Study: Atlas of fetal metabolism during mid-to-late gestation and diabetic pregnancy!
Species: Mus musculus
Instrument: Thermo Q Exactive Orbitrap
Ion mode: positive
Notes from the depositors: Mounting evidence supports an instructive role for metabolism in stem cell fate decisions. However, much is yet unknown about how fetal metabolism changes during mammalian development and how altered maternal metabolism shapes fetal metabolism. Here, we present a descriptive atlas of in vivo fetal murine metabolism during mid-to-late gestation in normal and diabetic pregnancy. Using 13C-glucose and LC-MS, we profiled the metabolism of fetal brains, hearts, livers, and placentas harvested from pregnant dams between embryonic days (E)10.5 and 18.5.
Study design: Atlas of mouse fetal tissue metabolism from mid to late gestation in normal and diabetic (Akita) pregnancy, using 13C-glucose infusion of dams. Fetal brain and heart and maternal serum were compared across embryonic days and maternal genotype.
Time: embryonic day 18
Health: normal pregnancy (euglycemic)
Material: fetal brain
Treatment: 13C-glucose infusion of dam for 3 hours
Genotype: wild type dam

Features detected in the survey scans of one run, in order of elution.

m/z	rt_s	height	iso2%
176.1045	384	2.4e4	-
112.0759	384	2.2e4	-
205.0857	384	1.9e4	-
213.0537	384	1.4e4	-
151.0864	384	1.3e4	-
398.1298	387	6.8e4	-
150.0759	387	6.0e4	-
199.0363	387	3.4e4	-
104.0989	387	3.2e4	-
175.1320	387	2.9e4	-
175.0449	387	2.7e4	-
116.1435	387	2.6e4	-
104.0587	387	2.5e4	-
190.1184	387	2.2e4	-
145.0494	387	1.7e4	-
173.0807	387	1.7e4	-
117.0699	387	1.6e4	-
231.1163	387	1.4e4	-
269.0390	390	1.5e5	-
164.0666	390	8.2e4	-
139.0177	390	7.4e4	-
270.1190	390	5.2e4	-
279.1180	390	5.2e4	-
144.1017	390	4.7e4	-
176.0914	390	4.3e4	-
219.0264	390	3.8e4	-
160.0604	390	3.7e4	-
206.0625	390	3.2e4	-
129.0658	390	3.1e4	-
230.1137	390	2.8e4	-
291.0209	390	2.7e4	-
156.1018	390	2.5e4	-
480.1262	390	2.3e4	-
156.0323	390	2.3e4	-
163.0711	390	2.3e4	-
224.1853	390	2.2e4	-
295.1129	390	2.1e4	-
234.1080	390	2.0e4	-
276.1434	390	1.9e4	-
169.1333	390	1.9e4	-
414.1391	390	1.8e4	-
290.2682	390	1.5e4	-
238.0916	390	1.5e4	-
143.0394	390	1.3e4	-
177.0865	390	1.2e4	-
486.2789	390	1.1e4	-
76.0399	394	7.4e4	-
342.2014	394	6.1e4	-
162.0761	394	6.0e4	-
262.1283	394	3.9e4	-
213.0152	394	3.4e4	-
230.0418	394	3.2e4	-
254.0689	394	2.8e4	-
180.0440	394	2.7e4	-
382.1996	394	2.5e4	-
180.0864	397	1.8e5	-
167.0483	397	1.3e5	-
256.1650	397	1.1e5	-
198.0969	397	1.1e5	-
275.1343	397	6.6e4	-
168.0765	397	6.3e4	-
202.0711	397	4.5e4	-
344.0889	397	4.1e4	-
127.0500	397	3.4e4	-
262.1018	397	3.3e4	-
215.1386	397	3.2e4	-
413.0963	397	2.9e4	-
292.0348	397	2.9e4	-
810.1312	397	2.8e4	-
334.1391	397	2.1e4	-
274.1755	397	2.1e4	-
214.0319	397	2.0e4	-
487.2120	397	2.0e4	-
360.1392	397	1.8e4	-
260.0889	397	1.6e4	-
230.9898	397	1.6e4	-
322.1060	400	1.7e5	-
225.0712	400	1.5e5	-
204.0976	400	1.4e5	-
210.0607	400	1.0e5	-
183.0432	400	9.3e4	-
330.1288	400	4.8e4	-
209.0767	400	4.1e4	-
208.0449	400	3.7e4	-
277.0885	400	3.0e4	-
208.0781	400	2.8e4	-
104.0437	400	1.9e4	-
259.0453	400	1.9e4	-
189.1483	400	1.7e4	-
147.1014	400	1.6e4	-
178.0353	400	1.5e4	-
244.1902	400	1.2e4	-
415.2103	400	1.1e4	-
304.2475	400	1.1e4	-
211.0881	403	1.1e5	-
200.1127	403	1.0e5	-
230.1212	403	1.0e5	-
248.1123	403	5.7e4	-
228.1074	403	5.3e4	-
190.0820	403	4.9e4	-
189.1063	403	4.8e4	-
192.0653	403	4.6e4	-
184.0894	403	3.4e4	-
165.0756	403	3.1e4	-
351.1575	403	3.0e4	-
309.0412	403	2.4e4	-
401.1756	403	2.3e4	-
244.1174	403	2.2e4	-
236.1122	403	2.0e4	-
272.1333	403	2.0e4	-
212.1140	403	1.9e4	-
349.0452	403	1.7e4	-
286.1485	403	1.7e4	-
349.1390	403	1.7e4	-
349.2889	403	1.7e4	-
212.0864	406	1.5e5	-
301.1421	406	1.1e5	-
176.1279	406	8.6e4	-
384.1489	406	7.7e4	-
221.0419	406	4.1e4	-
260.1712	406	4.1e4	-
117.0660	406	4.0e4	-
345.1678	406	3.3e4	-
212.0745	406	3.1e4	-
441.1540	406	2.9e4	-
422.1049	406	2.8e4	-
203.0147	406	2.4e4	-
332.0743	406	2.1e4	-
416.1552	406	2.1e4	-
212.1174	406	2.0e4	-
186.1235	406	1.6e4	-
497.2263	406	1.4e4	-
216.0662	406	1.2e4	-
192.1673	406	1.2e4	-
406.1310	410	1.7e5	-
212.0841	410	1.7e5	-
120.0788	410	1.6e5	-
233.0627	410	1.2e5	-
164.0291	410	8.9e4	-
282.1177	410	5.5e4	-
302.1442	410	5.5e4	-
440.2047	410	5.1e4	-
252.1072	410	4.9e4	-
187.1075	410	3.3e4	-
212.0781	410	3.0e4	-
200.1028	410	2.8e4	-
372.0826	410	2.6e4	-
387.0182	410	2.0e4	-
181.0330	413	1.8e5	-
274.0913	413	1.5e5	-
358.1964	413	1.3e5	-
292.1021	413	1.3e5	-
174.0759	413	1.2e5	-
205.1181	413	1.2e5	-
314.0838	413	1.1e5	-
193.0944	413	1.0e5	-
198.0426	413	1.0e5	-
120.0466	413	9.3e4	-
213.0845	413	8.1e4	-
86.0605	413	6.7e4	-
232.0424	413	6.2e4	-
392.1201	413	5.8e4	-
503.2071	413	5.7e4	-
219.0972	413	5.1e4	-
411.1601	413	4.9e4	-
346.1237	413	4.4e4	-
89.1078	413	4.1e4	-
396.1278	413	4.0e4	-
313.1222	413	3.8e4	-
230.0268	413	3.1e4	-
323.9980	413	2.7e4	-
327.1026	413	2.6e4	-
231.0971	413	2.5e4	-
252.0479	413	2.3e4	-
171.0888	413	2.1e4	-
419.1365	413	2.0e4	-
279.0469	416	1.6e5	-
212.1052	416	1.5e5	-
212.1790	416	1.4e5	-
213.0939	416	1.1e5	-
290.1338	416	8.6e4	-
219.0471	416	7.0e4	-
380.1503	416	7.0e4	-
236.0727	416	5.9e4	-
308.0901	416	5.7e4	-
401.2135	416	5.7e4	-
311.1075	416	4.5e4	-
543.1821	416	4.1e4	-
168.0686	416	3.6e4	-
268.0841	416	3.3e4	-
252.1436	416	2.9e4	-
97.9917	416	2.7e4	-
191.0315	416	2.3e4	-
128.0706	416	1.9e4	-
487.2788	416	1.8e4	-
198.1120	416	1.7e4	-
212.1307	419	1.8e5	-
223.0808	419	1.4e5	-
247.1395	419	1.4e5	-
266.1224	419	1.2e5	-
219.1336	419	1.1e5	-
189.0866	419	1.0e5	-
188.1027	419	9.5e4	-
474.1600	419	9.2e4	-
302.1340	419	7.9e4	-
328.1132	419	6.9e4	-
158.1537	419	5.0e4	-
203.1022	419	4.6e4	-
245.1128	419	4.0e4	-
385.1529	423	1.0e5	-
240.1073	423	4.2e4	-
343.1523	425	1.7e5	-
283.1092	425	1.5e5	-
261.6043	425	1.1e5	-
258.0870	429	1.8e5	-
508.1378	429	9.4e4	-
90.0325	432	1.1e5	-
301.1264	435	1.7e5	-
91.2859	435	1.5e5	-
263.0316	438	1.5e5	-
249.1553	438	1.4e5	-
252.0335	441	1.5e5	-
90.0779	441	8.8e4	-
115.0500	441	8.5e4	-
126.0126	444	1.7e5	-
250.9304	444	1.2e5	-
598.0977	447	1.2e5	-
344.1669	447	1.2e5	-
126.0413	450	1.1e5	-
102.1280	450	8.1e4	-
192.0498	453	1.8e5	-
170.0921	453	1.8e5	-
190.1181	453	1.6e5	-
258.0750	453	1.5e5	-
647.1326	453	1.2e5	-
552.0824	453	1.1e5	-
171.0762	453	1.1e5	-
768.1190	453	8.3e4	-
367.1491	453	7.2e4	-
358.1632	456	1.9e5	-
147.0661	456	1.7e5	-
130.0893	456	1.6e5	-
147.0874	456	1.4e5	-
147.0636	456	1.4e5	-
136.0614	456	1.3e5	-
349.1167	456	1.1e5	-
175.0898	456	1.0e5	-
130.0657	456	9.5e4	-
261.1441	456	7.8e4	-
147.1016	459	1.6e5	-
177.0389	459	1.4e5	-
161.1280	459	7.3e4	-
110.0715	462	1.8e5	-
104.0668	462	1.7e5	-
473.1186	462	1.4e5	-
108.0835	462	1.3e5	-
104.0848	465	1.8e5	-
229.0848	465	1.0e5	-
105.1025	465	1.0e5	-
106.1062	465	8.6e4	-
308.2337	465	7.8e4	-
179.0482	465	6.8e4	-
361.1822	465	6.7e4	-
266.1227	465	5.1e4	-
231.0641	465	4.8e4	-
105.0681	468	1.8e5	-
615.1750	468	1.7e5	-
227.1135	468	1.5e5	-
105.0456	468	1.1e5	-
273.0746	468	1.0e5	-
342.2015	468	7.3e4	-
293.1338	468	7.1e4	-
294.0941	468	4.1e4	-
523.1470	471	1.9e5	-
98.9828	471	1.2e5	-
89.0705	471	7.4e4	-
319.1261	471	7.1e4	-
308.0304	471	6.7e4	-
315.1428	474	1.5e5	-
431.1190	474	1.1e5	-
104.0781	474	1.0e5	-
106.0889	474	8.5e4	-
104.0861	474	7.1e4	-
198.0523	477	1.7e5	-
287.1362	477	1.3e5	-
149.0152	477	1.1e5	-
150.0466	477	7.5e4	-
136.0213	477	6.1e4	-
71.0722	477	5.8e4	-
150.0608	477	5.5e4	-
367.1627	480	1.8e5	-
366.9506	480	1.5e5	-
421.1104	480	1.5e5	-
175.0711	480	1.4e5	-
80.9733	480	1.1e5	-
149.0434	480	9.5e4	-
150.0177	480	8.1e4	-
238.0447	480	8.1e4	-
230.1397	480	7.5e4	-
150.0753	480	7.1e4	-
91.2860	480	4.9e4	-
156.0416	483	1.8e5	-
86.0962	483	1.6e5	-
353.1077	483	1.1e5	-
263.0540	483	1.1e5	-
103.0586	483	8.1e4	-
91.7837	483	5.6e4	-
154.0440	483	4.6e4	-
582.2100	486	1.7e5	-
339.1422	486	1.5e5	-
367.2173	486	1.4e5	-
263.0491	486	9.5e4	-
71.0729	486	8.7e4	-
168.0434	486	8.5e4	-
159.1124	486	8.2e4	-
378.1224	486	7.9e4	-
264.0539	486	4.9e4	-
331.0688	486	4.1e4	-
176.1167	489	1.8e5	-
359.1204	489	1.5e5	-
359.1471	489	1.3e5	-
513.1388	489	1.3e5	-
185.0499	489	1.2e5	-
246.0790	489	9.3e4	-
264.0470	489	9.3e4	-
384.1134	489	8.6e4	-
176.1652	489	7.5e4	-
149.0446	489	6.7e4	-
118.0749	489	4.8e4	-
134.0855	489	4.7e4	-
90.0918	489	4.2e4	-
222.0287	492	1.8e5	-
279.1181	492	1.5e5	-
336.1395	492	1.2e5	-
134.0033	492	8.3e4	-
177.0999	492	7.9e4	-
329.1483	496	1.2e5	-
198.0844	496	9.6e4	-
144.0653	496	6.8e4	-
428.1778	496	6.3e4	-
323.1078	496	6.0e4	-
179.1132	496	5.0e4	-
119.0583	496	4.9e4	-
284.0323	496	3.0e4	-
88.0398	499	1.7e5	-
214.0105	499	8.7e4	-
212.0835	499	8.5e4	-
134.0277	499	8.0e4	-
320.0732	499	6.3e4	-
207.0974	499	5.2e4	-
176.0842	499	4.8e4	-
409.1237	499	3.7e4	-
339.0924	499	3.6e4	-
306.0577	502	1.9e5	28
378.0684	502	1.8e5	-
356.0862	502	1.7e5	-
360.1495	502	1.2e5	-
221.1126	502	9.8e4	-
275.0519	502	9.4e4	-
511.0950	502	9.1e4	-
187.0187	502	7.8e4	-
88.1125	502	7.6e4	-
302.0630	502	7.6e4	-
238.0919	502	5.8e4	-
271.1032	502	5.0e4	-
365.1045	502	4.5e4	-
328.1244	502	3.9e4	-
134.0505	502	3.8e4	-
270.1000	502	3.0e4	-
329.0045	502	2.4e4	-
190.0471	505	1.9e5	-
79.0218	505	1.5e5	-
282.1178	505	1.4e5	-
310.1123	505	7.8e4	-
340.0270	505	6.4e4	-
112.0508	505	5.0e4	-
560.0777	505	3.7e4	-
309.0680	505	3.0e4	-
178.0707	505	2.8e4	-
306.0924	505	2.8e4	-
345.1402	505	2.8e4	-
101.0713	505	2.5e4	-
124.0969	505	2.4e4	-
111.0555	505	2.3e4	-
259.1132	505	1.8e4	-
143.0484	505	1.7e4	-
149.0830	508	1.6e5	-
205.0816	508	1.3e5	-
431.0719	508	8.7e4	-
172.0717	508	6.7e4	-
508.1080	508	2.1e4	-
520.1811	508	1.8e4	-
147.0295	508	1.4e4	-
395.1084	512	1.0e5	-
600.0488	512	4.2e4	-
384.0558	512	4.1e4	-
164.0552	512	2.8e4	-
332.1557	512	2.8e4	-
308.0297	512	2.0e4	-
256.2628	512	1.4e4	-
